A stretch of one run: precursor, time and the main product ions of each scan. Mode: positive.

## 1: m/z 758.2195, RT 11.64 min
	758.2202 , 100
	281.0509 , 57
	503.1048 , 32
	341.0176 , 26
	429.0865 , 20
	415.0350 , 16
	355.0678 , 15
	221.0831 , 13
	147.0654 , 7
	326.9655 , 5
	207.0311 , 5
	267.0002 , 5
	741.2009 , 3
	475.0009 , 3
	73.0477 , 3
	299.0578 , 2
	295.1040 , 2
	280.1736 , 2
	667.5983 , 2
	369.1179 , 1
	663.5759 , 1

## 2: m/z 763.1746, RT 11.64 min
	281.0498 , 100
	763.1662 , 76
	341.0223 , 68
	668.6065 , 33
	283.0420 , 29
	758.2294 , 24
	283.0622 , 22
	746.3671 , 19
	718.6005 , 18
	667.6135 , 18
	415.0468 , 18
	508.0938 , 15
	506.1059 , 15
	433.0862 , 14
	668.5791 , 13
	73.0477 , 13
	221.0880 , 13
	285.0454 , 12
	418.0446 , 11
	402.3687 , 10
	355.0650 , 10
	345.0101 , 10
	147.0775 , 9
	326.9581 , 9
	685.6083 , 9
	282.0599 , 9
	209.0085 , 7
	385.3202 , 7

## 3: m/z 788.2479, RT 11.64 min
	703.6265 , 100
	591.5269 , 57
	693.6162 , 29
	401.3464 , 27
	384.3213 , 26
	788.2513 , 19
	339.2873 , 16
	591.5598 , 16
	729.6379 , 12
	729.6722 , 12
	46.0730 , 8
	693.6553 , 6
	395.1848 , 4
	88.1107 , 4

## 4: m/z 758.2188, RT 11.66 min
	758.2212 , 100
	281.0516 , 53
	341.0178 , 32
	503.1071 , 30
	429.0880 , 20
	355.0715 , 17
	221.0839 , 13
	415.0372 , 10
	147.0659 , 8
	326.9654 , 8
	207.0325 , 5
	266.9991 , 5
	295.1038 , 4
	73.0478 , 4
	475.0134 , 3
	695.6489 , 3
	400.9809 , 2
	489.0529 , 1
	299.0638 , 1
	504.0963 , 1

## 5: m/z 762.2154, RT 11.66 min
	762.2194 , 100
	667.5994 , 63
	283.0480 , 37
	281.0483 , 35
	703.6251 , 34
	341.0195 , 28
	666.6129 , 26
	344.0208 , 18
	507.1028 , 17
	506.1172 , 15
	147.0665 , 15
	343.0182 , 15
	385.3310 , 15
	745.5488 , 14
	403.3587 , 13
	384.3175 , 13
	402.3439 , 12
	223.0770 , 11
	221.0857 , 11
	401.3519 , 11
	342.0179 , 10
	299.0710 , 10
	357.0638 , 9
	285.0554 , 9
	207.0334 , 9
	417.0293 , 8
	355.0756 , 8
	702.6205 , 8

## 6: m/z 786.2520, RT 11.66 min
	786.2458 , 100
	102.1279 , 15
	384.3245 , 14
	395.1841 , 10
	384.3441 , 7
	668.6224 , 6
	46.0675 , 6

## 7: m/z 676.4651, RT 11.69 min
	641.5854 , 100
	658.5149 , 33
	359.3099 , 30
	618.5382 , 27
	659.5939 , 27
	579.5650 , 16
	578.5231 , 13
	658.4894 , 13
	578.5662 , 12
	385.3283 , 12
	384.3233 , 12
	403.3588 , 12
	376.3342 , 12
	395.1813 , 9
	375.3290 , 9
	377.3323 , 9
	360.3288 , 8
	359.3289 , 8
	560.5548 , 7
	659.4570 , 7
	254.2823 , 6
	358.3084 , 6
	402.3574 , 6
	386.3346 , 6
	355.2861 , 5
	560.5225 , 5
	296.2058 , 5
	659.4125 , 5

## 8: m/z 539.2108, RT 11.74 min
	539.2086 , 100
	282.2813 , 63
	283.0468 , 40
	283.2880 , 28
	284.0503 , 27
	281.0496 , 25
	300.2910 , 22
	282.0478 , 21
	506.1197 , 17
	148.0703 , 13
	506.1086 , 10
	418.0359 , 9
	416.0429 , 9
	283.2764 , 9
	147.0652 , 8
	301.2925 , 8
	300.0618 , 5
	73.0488 , 4
	522.1177 , 3
	506.0952 , 3
	417.0490 , 3
	150.0656 , 2
	81.0757 , 1

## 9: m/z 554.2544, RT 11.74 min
	536.5363 , 100
	80.0508 , 39
	312.3254 , 28
	355.0796 , 24
	536.5779 , 15
	518.5233 , 14
	207.0620 , 14
	371.1031 , 13
	164.0802 , 11
	133.0652 , 10
	163.0760 , 9
	284.2918 , 7
	536.5663 , 6
	107.0555 , 6
	105.0743 , 6
	159.0855 , 5
	121.0710 , 5
	195.0430 , 4
	195.0331 , 4
	57.0361 , 3
	147.0841 , 3
	294.3167 , 2

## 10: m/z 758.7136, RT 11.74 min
	758.7059 , 100
	281.0537 , 85
	695.6301 , 69
	695.6718 , 49
	341.0147 , 47
	667.6190 , 40
	384.3325 , 36
	504.0878 , 34
	74.0981 , 34
	282.0529 , 33
	430.0896 , 31
	663.5599 , 29
	503.1129 , 29
	221.0885 , 25
	567.2541 , 24
	713.6424 , 23
	416.0645 , 22
	356.0626 , 21
	401.3566 , 21
	429.0921 , 21
	667.5984 , 20
	416.0347 , 16
	147.0662 , 16
	504.1117 , 14
	355.0640 , 13
	431.4125 , 12
	414.3866 , 12
	504.1341 , 10

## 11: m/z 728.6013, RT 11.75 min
	683.6469 , 100
	665.5950 , 97
	647.6368 , 86
	669.6325 , 67
	683.6069 , 51
	386.3355 , 42
	401.3482 , 39
	384.3246 , 36
	693.6292 , 33
	665.6538 , 28
	403.3508 , 22
	325.3008 , 18
	646.6087 , 18
	365.3634 , 17
	241.2145 , 16
	412.3616 , 16
	297.2770 , 13
	683.6974 , 11
	455.3471 , 11
	325.3263 , 9
	682.6461 , 9
	647.6885 , 9
	539.4965 , 8
	105.0693 , 7
	399.3172 , 5
	381.3758 , 5
	355.2857 , 5
	297.2921 , 4

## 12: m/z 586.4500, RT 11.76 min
	163.0742 , 100
	569.4172 , 81
	586.4445 , 68
	133.0878 , 61
	145.0675 , 41
	107.0509 , 41
	177.1093 , 37
	85.1070 , 36
	89.0618 , 29
	165.0693 , 22
	147.0852 , 20
	133.0639 , 19
	295.1274 , 19
	105.0755 , 12
	269.1313 , 9
	105.0683 , 6
	91.0534 , 5

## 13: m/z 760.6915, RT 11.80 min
	665.5953 , 100
	701.6188 , 57
	384.3270 , 41
	401.3532 , 34
	683.6124 , 23
	760.6934 , 14
	355.2964 , 5
	666.6169 , 3
	367.3041 , 2
	105.0710 , 2

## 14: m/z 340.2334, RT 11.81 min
	295.2083 , 100
	89.0605 , 70
	73.0307 , 61
	133.0883 , 51
	45.0374 , 36
	145.1256 , 19
	340.2376 , 18
	101.0994 , 15
	165.0704 , 6
	57.0723 , 6
	103.0370 , 5
	80.0495 , 4
	73.0723 , 4
	177.1058 , 3
	73.0633 , 2

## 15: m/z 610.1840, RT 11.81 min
	355.0684 , 100
	610.1848 , 52
	267.0016 , 27
	281.0530 , 23
	221.0841 , 22
	415.0387 , 17
	73.0485 , 13
	400.9858 , 11
	592.5823 , 9
	147.0653 , 8
	326.9704 , 6
	371.1118 , 4
	284.2940 , 4
	384.9563 , 3
	207.0345 , 3
	401.0058 , 2
	136.0769 , 2

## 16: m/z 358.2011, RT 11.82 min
	80.0513 , 100
	46.0690 , 90
	341.0927 , 87
	358.2004 , 25
	152.0590 , 13
	107.0527 , 11
	91.0571 , 5
	266.2523 , 4

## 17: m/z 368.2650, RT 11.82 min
	101.0597 , 100
	99.0443 , 14

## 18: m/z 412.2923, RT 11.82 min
	100.1121 , 100
	87.0494 , 22
	83.0857 , 17
	60.0785 , 2

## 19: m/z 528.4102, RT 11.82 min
	528.4090 , 100
	511.3680 , 54
	89.0614 , 42
	107.0514 , 35
	181.0895 , 28
	133.0874 , 26
	229.2103 , 24
	145.0667 , 21
	87.0487 , 12
	511.3954 , 12
	193.0862 , 11
	133.0614 , 9
	185.1895 , 7
	45.0361 , 4
	177.0928 , 4
	175.1322 , 3
	71.0861 , 2
	57.0724 , 2

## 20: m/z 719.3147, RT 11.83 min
	666.6031 , 100
	702.6176 , 53
	385.3300 , 23
	402.3558 , 21
	684.6120 , 20
	384.3292 , 17
	401.3533 , 8
	719.3185 , 6
	665.5969 , 5
	355.3080 , 3

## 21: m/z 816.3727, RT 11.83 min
	816.3693 , 100
	384.3299 , 94
	385.3445 , 59
	622.6288 , 56
	654.6082 , 37
	666.6005 , 33
	385.3181 , 31
	636.5898 , 20
	702.6177 , 17
	667.6063 , 17
	402.3561 , 16
	663.5779 , 12
	654.6323 , 12
	636.5773 , 12
	621.6144 , 12
	163.0760 , 6
	356.2997 , 6
	107.0475 , 5
	666.5648 , 4

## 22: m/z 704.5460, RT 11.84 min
	669.6213 , 100
	668.6009 , 94
	386.3326 , 39
	687.6267 , 36
	385.3257 , 26
	387.3406 , 24
	164.0934 , 23
	403.3617 , 19
	575.5098 , 19
	388.3456 , 15
	404.3685 , 14
	402.3535 , 13
	641.5847 , 10
	686.6136 , 10
	687.4995 , 8
	401.3513 , 8
	669.5767 , 7
	384.3265 , 6
	686.5876 , 4
	105.0705 , 4
	356.3012 , 4
	659.5852 , 3
	132.0895 , 3
	369.3044 , 3
	686.6461 , 3
	667.6135 , 3

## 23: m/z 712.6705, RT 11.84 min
	667.6143 , 100
	386.3433 , 44
	712.6699 , 44
	384.3300 , 19
	403.3678 , 15
	401.3546 , 15
	649.6451 , 11
	704.6393 , 9
	704.6118 , 9
	645.6208 , 8
	694.6248 , 7
	667.6771 , 5
	384.3991 , 5
	695.6275 , 4
	666.6541 , 4
	105.0712 , 4
	439.3404 , 4
	430.3861 , 3
	355.3017 , 3
	515.2065 , 3
	453.3557 , 3
	704.5402 , 3
	668.5919 , 3
	403.3937 , 3
	122.0976 , 2
	681.6573 , 2

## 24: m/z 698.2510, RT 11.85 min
	618.5443 , 100
	221.0841 , 45
	295.1020 , 33
	509.4886 , 28
	369.1257 , 22
	680.6291 , 17
	207.0329 , 16
	281.0542 , 15
	662.6179 , 13
	147.0656 , 11
	619.5103 , 10
	644.6068 , 8
	681.3065 , 6
	386.3383 , 6
	425.3090 , 5
	443.1307 , 5
	551.4872 , 5
	565.2505 , 5
	680.5950 , 5
	384.3354 , 4
	382.3956 , 4
	667.5804 , 4
	374.3439 , 4
	558.2840 , 4
	663.5783 , 4
	416.3915 , 4
	355.0637 , 3
	681.6292 , 3

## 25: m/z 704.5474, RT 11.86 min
	704.5476 , 100
	669.6154 , 54
	668.6038 , 39
	164.0936 , 27
	687.6279 , 18
	386.3355 , 13
	387.3455 , 13
	385.3317 , 11
	403.3619 , 9
	402.3580 , 8
	388.3500 , 8
	575.5053 , 7
	404.3660 , 6
	686.6142 , 6
	384.3275 , 4
	401.3553 , 4
	641.5794 , 2
	405.3800 , 2
	666.5870 , 2
	667.6116 , 2
	131.0870 , 2
	105.0706 , 1
	659.6052 , 1
	702.3347 , 1
	356.3044 , 1

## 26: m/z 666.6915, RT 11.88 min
	648.6467 , 100
	621.6295 , 19
	384.4014 , 14
	383.3990 , 12
	382.3872 , 12
	381.3839 , 8
	100.1124 , 5
	367.3753 , 4
	355.3629 , 3
	384.3242 , 3
	364.3568 , 3
	366.3775 , 2
	385.3230 , 2
	402.3517 , 2

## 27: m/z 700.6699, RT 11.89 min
	665.5912 , 100
	384.3249 , 44
	401.3503 , 34
	683.5993 , 26
	641.5903 , 21
	700.6720 , 14
	358.3094 , 9
	386.3394 , 8
	664.5875 , 7
	682.5872 , 3
	367.3008 , 3
	403.3739 , 3
	131.0852 , 3
	105.0711 , 2
	355.2990 , 2
	375.3398 , 2

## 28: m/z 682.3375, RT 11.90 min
	646.6333 , 100
	382.3888 , 28
	664.6443 , 26
	381.3843 , 20
	364.3593 , 6
	365.3614 , 6
	645.6324 , 5
	100.1130 , 5
	619.6130 , 2

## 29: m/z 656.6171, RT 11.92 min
	656.6088 , 100
	638.5950 , 32
	312.3275 , 26
	632.5455 , 23
	620.6082 , 16
	358.3190 , 15
	639.5886 , 13
	375.3277 , 12
	638.6170 , 10
	326.3523 , 10
	401.3492 , 8
	122.1026 , 7
	384.3197 , 5

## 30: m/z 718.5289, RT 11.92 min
	665.5958 , 100
	701.6188 , 49
	384.3260 , 36
	401.3518 , 30
	683.6066 , 25
	355.2991 , 4

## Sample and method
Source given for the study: unidentified soil organisms
MS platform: TripleTOF 5600
Study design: Untargeted metabolomics of soil samples was used to study how soil metabolites change under different nitrogen deposition conditions.
Material: soil
Method: positive mode, TripleTOF 5600
Title: Nitrogen deposition soil samples
